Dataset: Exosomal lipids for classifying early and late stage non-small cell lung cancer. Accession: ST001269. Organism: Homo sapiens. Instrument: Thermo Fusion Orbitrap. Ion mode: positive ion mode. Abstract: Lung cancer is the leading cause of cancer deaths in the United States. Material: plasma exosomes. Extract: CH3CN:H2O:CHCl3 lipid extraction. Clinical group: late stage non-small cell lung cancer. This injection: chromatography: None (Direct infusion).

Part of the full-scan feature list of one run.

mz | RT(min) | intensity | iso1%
699.406 | 7.47 | 1.4e5 | -
759.638 | 7.47 | 1.3e5 | -
634.876 | 7.56 | 2.0e5 | -
692.625 | 7.56 | 1.3e5 | -
900.814 | 7.65 | 1.5e5 | -
761.588 | 7.74 | 1.2e6 | -
766.580 | 7.74 | 2.5e5 | -
643.416 | 7.74 | 1.6e5 | -
793.711 | 7.74 | 1.5e5 | -
893.742 | 7.74 | 1.4e5 | -
986.926 | 7.74 | 1.4e5 | -
654.515 | 7.74 | 1.4e5 | -
900.713 | 7.83 | 1.3e5 | -
291.195 | 7.83 | 1.3e5 | -
907.772 | 7.92 | 4.2e5 | -
228.232 | 7.92 | 1.3e5 | -
835.757 | 8.10 | 1.4e5 | -
883.772 | 8.18 | 2.0e5 | -
328.248 | 8.18 | 1.4e5 | -
203.107 | 8.18 | 1.3e5 | -
312.290 | 8.18 | 1.2e5 | -
624.424 | 8.27 | 1.5e5 | -
503.325 | 8.36 | 4.4e5 | -
329.243 | 8.36 | 1.7e5 | -
797.742 | 8.36 | 1.3e5 | -
342.212 | 8.36 | 1.2e5 | -
540.535 | 8.36 | 1.2e5 | -
303.193 | 8.45 | 1.7e5 | -
788.672 | 8.45 | 1.7e5 | -
649.383 | 8.45 | 1.3e5 | -
298.274 | 8.45 | 1.2e5 | -
249.185 | 8.54 | 4.1e5 | -
766.581 | 8.54 | 2.9e5 | -
835.604 | 8.54 | 1.8e5 | -
880.833 | 8.54 | 1.7e5 | -
285.170 | 8.54 | 1.6e5 | -
1008.908 | 8.54 | 1.6e5 | -
505.322 | 8.54 | 1.5e5 | -
704.629 | 8.54 | 1.4e5 | -
433.331 | 8.54 | 1.4e5 | -
